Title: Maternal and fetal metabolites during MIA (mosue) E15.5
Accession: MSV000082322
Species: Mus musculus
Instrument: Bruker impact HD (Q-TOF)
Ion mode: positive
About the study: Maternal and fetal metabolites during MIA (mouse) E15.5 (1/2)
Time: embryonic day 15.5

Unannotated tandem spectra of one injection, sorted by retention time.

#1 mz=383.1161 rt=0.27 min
80.948: 14
82.944: 5
138.907: 3
140.903: 6
142.900: 3
150.015: 3
191.083: 3
196.865: 8
198.839: 3
198.864: 9
200.858: 7
203.054: 100
204.060: 6
206.895: 12
208.892: 6
210.887: 2
254.824: 12
256.821: 18
258.814: 4
264.853: 10
266.844: 3

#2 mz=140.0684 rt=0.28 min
79.021: 58
80.913: 3
80.948: 78
81.016: 6
82.946: 28
89.867: 3
96.079: 9
140.069: 100

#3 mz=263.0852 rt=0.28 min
80.949: 5
82.944: 17
98.977: 2
138.905: 3
202.982: 2
203.026: 17
203.054: 100
204.055: 2
221.060: 3
255.040: 2

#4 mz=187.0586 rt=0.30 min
74.929: 7
112.959: 7
114.966: 6
128.071: 56
142.084: 28
163.926: 7
187.059: 100

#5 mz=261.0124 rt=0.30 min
80.948: 100
82.946: 17
83.025: 2
104.993: 3
140.905: 2
201.950: 3
202.861: 3
203.017: 4
203.056: 19
216.065: 2
261.012: 3

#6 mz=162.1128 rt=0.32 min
85.023: 10
87.041: 5
102.053: 10
103.038: 4
109.028: 6
127.045: 4
130.090: 4
134.971: 4
135.033: 7
144.958: 5
152.037: 5
162.114: 100

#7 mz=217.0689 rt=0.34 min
100.988: 2
114.008: 2
128.985: 1
133.927: 1
134.882: 1
140.066: 1
142.044: 1
147.014: 2
151.941: 2
158.083: 1
160.988: 1
163.024: 1
165.009: 2
174.997: 4
175.988: 2
177.036: 2
183.017: 1
189.040: 3
193.004: 10
199.135: 1
199.996: 1
211.013: 5
217.069: 100

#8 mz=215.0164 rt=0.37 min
84.963: 8
98.974: 4
100.991: 8
112.965: 10
128.979: 15
129.973: 8
132.000: 7
136.046: 8
141.959: 9
147.001: 12
147.029: 7
163.963: 7
165.010: 13
169.006: 9
172.957: 8
172.975: 9
174.986: 23
185.998: 7
192.976: 10
193.001: 100
211.015: 26
215.017: 33

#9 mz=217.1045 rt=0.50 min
100.067: 67
115.037: 67
121.087: 100
133.928: 65
139.078: 30
143.093: 70
145.036: 95
145.965: 75
167.023: 52
170.055: 60
174.974: 52
190.034: 47
212.009: 52

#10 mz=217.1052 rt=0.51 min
84.960: 18
125.989: 16
128.071: 11
133.928: 10
143.987: 18
151.941: 14
155.036: 8
171.121: 10
173.082: 8
188.926: 11
192.982: 8
194.967: 8
206.039: 7
217.105: 100

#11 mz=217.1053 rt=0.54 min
111.048: 9
128.048: 7
128.073: 7
128.989: 8
129.077: 5
132.967: 5
133.925: 7
146.995: 7
151.934: 4
152.952: 9
165.126: 7
170.101: 7
170.122: 5
177.009: 6
188.052: 3
196.975: 6
197.981: 7
199.112: 8
217.105: 100

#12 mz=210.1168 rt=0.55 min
86.096: 18
117.935: 5
132.103: 100
132.166: 4
133.107: 14
144.968: 6
147.026: 5
162.949: 5
163.845: 4
164.939: 4
175.986: 6
176.097: 4

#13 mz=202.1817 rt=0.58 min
84.959: 8
85.063: 5
102.074: 4
102.088: 5
114.965: 4
124.933: 3
125.984: 3
133.992: 4
138.988: 5
155.977: 12
156.004: 6
158.120: 4
159.969: 3
160.963: 3
170.964: 3
174.990: 8
177.954: 6
177.979: 8
178.976: 6
181.985: 4
182.939: 4
184.102: 4
184.974: 3
186.957: 3
193.001: 4
195.962: 5
197.028: 6
202.182: 100

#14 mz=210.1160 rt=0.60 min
86.094: 16
129.934: 8
131.071: 4
132.102: 100
133.108: 12
145.061: 5
146.995: 5
149.013: 5
150.078: 9
162.975: 6
163.940: 6
165.095: 5
178.895: 5
198.996: 3

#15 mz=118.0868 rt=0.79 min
84.952: 7
89.013: 8
90.904: 6
103.014: 9
118.086: 100

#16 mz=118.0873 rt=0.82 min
94.998: 8
106.496: 6
118.085: 100

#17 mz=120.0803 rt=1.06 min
84.960: 17
91.057: 6
102.969: 6
103.053: 6
107.023: 6
120.082: 100

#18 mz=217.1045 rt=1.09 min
84.959: 4
100.072: 3
125.981: 5
128.076: 6
167.018: 6
170.880: 8
171.122: 6
174.047: 7
176.988: 6
188.004: 6
189.991: 9
194.944: 5
195.014: 8
211.017: 4
217.105: 100

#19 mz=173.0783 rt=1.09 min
84.957: 34
98.957: 11
102.971: 12
125.982: 13
126.994: 14
128.026: 13
131.928: 10
132.004: 6
132.955: 9
143.996: 32
144.911: 13
148.997: 9
149.925: 9
149.939: 8
150.014: 12
150.939: 9
154.957: 8
155.097: 5
162.006: 18
173.080: 100

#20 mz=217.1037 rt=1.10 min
84.959: 24
125.980: 7
131.001: 8
174.935: 9
193.001: 9
193.945: 10
196.892: 5
196.991: 8
198.984: 9
204.947: 9
217.106: 100

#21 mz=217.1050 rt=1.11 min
86.061: 7
119.011: 6
125.031: 5
125.985: 10
126.065: 7
128.991: 6
130.962: 5
134.886: 5
142.084: 6
148.997: 6
150.975: 5
153.030: 5
165.124: 5
171.992: 9
174.981: 12
177.005: 5
177.954: 5
178.095: 8
179.911: 5
195.013: 5
198.979: 5
207.971: 8
211.014: 5
217.106: 100

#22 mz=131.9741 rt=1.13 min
84.960: 100
98.132: 16
116.995: 14

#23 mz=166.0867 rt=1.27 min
84.960: 14
103.054: 2
118.063: 2
120.059: 5
120.081: 100
121.084: 3
125.961: 2
125.985: 13
131.049: 6
143.997: 17
146.939: 4
149.060: 6
162.005: 7
166.087: 80

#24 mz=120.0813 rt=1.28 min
78.984: 5
84.960: 18
96.996: 14
102.970: 7
103.059: 7
116.000: 8
120.081: 100

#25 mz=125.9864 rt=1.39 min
84.961: 100
96.996: 5
99.004: 6
102.950: 4
102.970: 24
125.986: 23

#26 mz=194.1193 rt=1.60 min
84.957: 11
98.975: 7
118.938: 6
135.044: 18
149.933: 8
152.033: 4
152.964: 6
157.965: 7
158.020: 6
164.948: 8
168.023: 7
168.918: 8
168.972: 7
170.973: 15
171.992: 7
194.117: 100

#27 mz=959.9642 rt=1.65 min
80.951: 12
125.032: 8
351.935: 7
380.924: 11
459.904: 9
532.703: 8
546.329: 7
630.189: 15
663.912: 8
681.974: 8
707.253: 8
722.807: 7
724.154: 7
773.576: 7
775.425: 7
777.600: 16
791.406: 6
819.218: 10
826.980: 7
845.694: 6
890.406: 7
941.014: 8
956.297: 4
959.965: 100

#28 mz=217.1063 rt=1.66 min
125.035: 8
142.954: 7
158.996: 8
173.088: 5
174.956: 8
174.996: 18
176.984: 12
185.009: 9
192.024: 10
192.946: 9
205.057: 8
217.105: 100

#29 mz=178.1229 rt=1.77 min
82.025: 3
101.004: 3
113.964: 3
117.934: 3
119.048: 10
124.071: 3
134.090: 2
135.024: 3
140.998: 2
143.979: 1
156.007: 3
158.032: 3
159.082: 3
168.063: 3
172.997: 3
176.024: 4
176.047: 2
178.124: 100

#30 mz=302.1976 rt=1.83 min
102.092: 22
177.107: 9
184.176: 10
198.114: 9
201.015: 12
208.859: 5
225.230: 9
226.889: 9
227.024: 5
238.870: 9
239.247: 15
250.902: 12
253.223: 10
254.141: 11
267.865: 8
268.925: 11
269.871: 6
281.929: 13
290.884: 9
302.195: 100

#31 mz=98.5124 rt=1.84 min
87.006: 100
88.025: 23
96.011: 26

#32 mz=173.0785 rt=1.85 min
77.005: 12
102.969: 11
113.967: 8
114.065: 10
130.013: 7
131.055: 10
131.931: 39
131.955: 11
132.005: 24
132.988: 15
134.968: 5
143.977: 11
149.941: 22
149.964: 8
150.013: 36
150.938: 8
165.009: 12
167.948: 10
173.078: 100

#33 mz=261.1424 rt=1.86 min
84.040: 7
86.084: 6
86.096: 10
102.056: 3
130.052: 10
132.104: 44
133.109: 5
146.969: 5
160.992: 4
168.920: 5
175.069: 4
179.000: 6
179.071: 4
180.940: 4
181.998: 5
184.990: 4
198.111: 13
203.071: 4
205.082: 5
218.982: 4
221.172: 6
225.788: 6
227.066: 10
239.825: 8
242.057: 4
244.118: 12
247.050: 4
261.141: 100

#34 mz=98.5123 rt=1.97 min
87.005: 100
90.947: 18
96.010: 95

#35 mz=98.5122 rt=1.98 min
79.007: 19
82.997: 7
87.004: 100
89.943: 22
91.037: 17
96.008: 81

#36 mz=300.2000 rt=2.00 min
84.081: 2
110.058: 3
123.120: 8
143.096: 15
145.046: 2
158.922: 3
159.069: 4
176.049: 2
190.097: 3
193.141: 47
200.139: 2
202.109: 11
216.123: 11
217.129: 2
221.036: 2
227.177: 3
228.008: 2
234.178: 3
245.154: 5
250.160: 10
256.069: 2
257.246: 3
272.170: 3
277.065: 2
280.029: 3
284.272: 2
291.917: 3
300.201: 100

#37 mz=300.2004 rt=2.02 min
86.097: 1
102.091: 11
123.117: 10
143.096: 2
144.072: 2
145.049: 3
149.013: 1
154.915: 2
159.066: 2
159.155: 2
164.982: 1
165.115: 1
171.101: 1
184.165: 2
187.082: 1
193.139: 37
194.134: 1
202.106: 11
206.153: 3
216.083: 1
216.123: 5
231.995: 1
234.174: 1
245.149: 3
250.156: 2
250.222: 2
255.807: 1
300.200: 100

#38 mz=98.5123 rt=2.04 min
87.004: 100
96.011: 94

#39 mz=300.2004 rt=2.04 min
79.056: 5
80.097: 3
85.060: 2
99.042: 3
102.092: 24
115.027: 3
123.118: 8
145.051: 9
149.063: 2
159.064: 5
176.084: 2
179.040: 2
192.240: 2
193.140: 38
194.138: 2
198.012: 2
202.107: 10
206.150: 6
211.073: 3
216.127: 9
239.072: 3
239.142: 2
241.031: 4
251.065: 3
267.127: 3
285.128: 2
291.170: 3
300.198: 100

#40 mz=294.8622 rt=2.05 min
79.045: 11
84.078: 11
102.089: 23
103.048: 9
103.094: 8
115.030: 9
123.044: 8
123.115: 29
124.121: 7
141.091: 11
143.096: 19
144.066: 7
192.977: 7
193.136: 11
202.106: 24
210.009: 11
214.927: 9
216.128: 12
218.022: 8
223.825: 29
227.146: 8
230.143: 10
245.147: 7
246.161: 9
263.983: 8
269.749: 12
292.981: 9
294.862: 100

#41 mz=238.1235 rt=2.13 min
101.068: 3
131.010: 4
134.952: 3
135.045: 3
153.913: 2
160.994: 3
165.943: 2
175.026: 4
176.035: 2
176.961: 4
194.095: 20
194.983: 3
195.101: 8
198.980: 2
203.890: 2
213.926: 8
219.109: 3
220.113: 3
238.122: 100

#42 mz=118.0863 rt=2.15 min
90.907: 8
91.056: 7
118.087: 100

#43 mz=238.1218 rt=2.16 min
85.066: 11
149.016: 9
178.064: 10
194.098: 40
195.102: 12
203.935: 10
216.024: 12
226.953: 10
231.927: 5
238.124: 100

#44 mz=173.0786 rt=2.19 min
81.071: 9
84.959: 8
88.012: 10
104.007: 11
122.016: 12
126.039: 8
129.072: 10
132.003: 7
133.932: 11
149.941: 9
149.990: 8
150.017: 26
156.960: 7
167.997: 9
168.022: 11
173.080: 100

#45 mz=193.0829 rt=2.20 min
103.038: 27
126.033: 20
135.045: 100
150.931: 69
152.945: 28
170.959: 25
181.062: 39
186.956: 15
193.081: 44

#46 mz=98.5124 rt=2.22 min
87.004: 100
95.988: 16
96.010: 40

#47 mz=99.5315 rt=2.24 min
87.004: 100
88.011: 23
90.948: 14
96.008: 60

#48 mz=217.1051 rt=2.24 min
89.012: 6
104.982: 6
112.965: 3
113.061: 4
135.964: 4
173.085: 6
192.999: 7
195.957: 4
195.985: 3
197.956: 6
201.037: 6
212.995: 3
217.107: 100

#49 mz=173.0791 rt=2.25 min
88.014: 9
112.954: 9
125.056: 9
131.926: 15
132.003: 7
132.901: 7
140.033: 9
149.940: 15
150.016: 60
167.948: 8
169.951: 9
173.077: 100

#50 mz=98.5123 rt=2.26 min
77.999: 16
87.006: 100
87.113: 22
88.025: 29
96.006: 18
96.023: 23
97.008: 15

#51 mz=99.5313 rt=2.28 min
87.003: 100
88.024: 27
96.009: 95
